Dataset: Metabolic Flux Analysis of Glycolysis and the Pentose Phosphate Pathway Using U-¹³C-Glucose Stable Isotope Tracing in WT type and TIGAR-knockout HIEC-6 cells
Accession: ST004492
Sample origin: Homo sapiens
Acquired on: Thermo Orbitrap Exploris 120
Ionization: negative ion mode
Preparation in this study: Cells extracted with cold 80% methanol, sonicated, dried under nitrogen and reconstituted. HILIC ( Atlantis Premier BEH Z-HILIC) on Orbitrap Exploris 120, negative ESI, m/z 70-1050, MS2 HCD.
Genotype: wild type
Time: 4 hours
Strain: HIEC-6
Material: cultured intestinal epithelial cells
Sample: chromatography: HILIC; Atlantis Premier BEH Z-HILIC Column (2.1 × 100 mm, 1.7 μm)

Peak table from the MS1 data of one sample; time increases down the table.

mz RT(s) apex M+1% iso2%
754.0105 268 2.8e5 23 -
836.0135 268 1.8e5 42 -
590.0041 268 1.6e5 - -
221.0307 268 9.1e5 8 -
320.0340 268 6.4e5 10 -
215.0649 268 5.4e5 - -
484.0401 268 5.2e5 17 -
189.9656 268 3.4e5 - -
159.0023 268 2.7e5 - -
672.0074 268 2.7e5 23 -
249.9867 268 2.1e5 - -
730.0494 268 1.9e5 - -
171.0387 269 1.2e6 - -
196.9943 269 7.0e5 - -
261.0526 269 3.2e5 - -
250.9846 269 2.9e5 - -
203.0285 269 2.5e5 - -
185.0544 269 2.3e5 - -
170.0435 269 1.9e5 - -
499.0508 269 1.7e5 - -
208.9740 269 1.7e5 - -
88.0404 269 9.9e5 - -
154.9474 269 7.9e5 - -
172.9579 269 4.5e5 - -
256.0915 269 3.8e5 - -
178.9838 269 3.1e5 - -
335.0895 269 1.8e5 - -
253.0864 269 1.6e6 9 5
135.0299 269 3.1e5 - -
106.9809 269 2.8e5 - -
652.0915 269 1.7e5 - -
167.0438 269 1.4e6 - -
314.1102 269 1.1e6 - -
332.0899 269 8.9e5 10 -
251.0633 269 7.9e5 - -
487.1781 269 6.2e5 19 -
257.0755 269 4.7e5 - -
248.0533 269 3.7e5 - -
499.2184 269 3.1e5 - -
212.0289 269 2.4e5 - -
329.0871 269 2.4e5 - -
428.0639 269 2.0e5 - -
488.0850 269 1.9e5 - -
128.0546 270 1.3e6 - -
203.0205 270 8.3e5 - -
309.0681 270 4.9e5 - -
322.1132 270 4.2e5 - -
205.0175 270 3.1e5 - -
258.9870 270 1.9e5 - -
249.0468 270 5.3e5 - -
295.1023 270 4.6e5 - -
78.2786 270 2.0e5 - -
477.1191 270 8.3e5 25 -
417.0981 270 2.6e5 - -
809.1765 270 2.5e5 50 -
101.0720 270 1.2e6 - -
146.0589 270 1.1e6 - -
645.1702 270 8.2e5 25 -
115.9207 270 6.2e5 - -
813.2213 270 5.4e5 24 -
817.2664 270 5.4e5 - -
727.1732 270 5.0e5 24 -
899.2689 270 4.5e5 27 -
503.1462 270 2.2e5 - -
981.2718 270 1.9e5 - -
99.9496 270 1.7e5 - -
395.1160 271 1.3e6 15 -
203.0866 271 1.2e6 - -
100.9336 271 1.1e6 - -
84.0455 271 1.0e6 - -
649.2152 271 9.7e5 32 -
125.0357 271 7.4e5 - -
731.2182 271 7.2e5 35 -
182.9867 271 4.9e5 - -
494.1174 271 3.6e5 20 -
82.0298 271 3.5e5 - -
493.1197 271 2.9e5 - -
585.1492 271 2.9e5 - -
985.3163 271 2.4e5 - -
349.0459 271 2.1e5 - -
661.1702 271 1.7e5 - -
563.1671 271 1.1e6 17 -
244.9740 271 1.1e6 13 -
154.0622 271 8.7e5 - -
201.0710 271 6.9e5 9 21
347.0506 271 5.4e5 - -
262.0005 271 5.1e5 - -
330.0243 271 3.5e5 - -
335.0949 271 3.3e5 - -
99.0564 271 2.6e5 - -
199.9863 271 2.5e5 - -
667.1518 271 2.1e5 - -
101.9338 271 1.7e5 - -
429.0537 271 1.7e5 - -
202.0788 271 1.8e6 15 -
243.9761 271 1.4e6 10 38
117.9287 271 6.2e5 - -
348.0485 271 5.1e5 - -
147.0686 271 4.3e5 - -
261.0026 271 3.6e5 - -
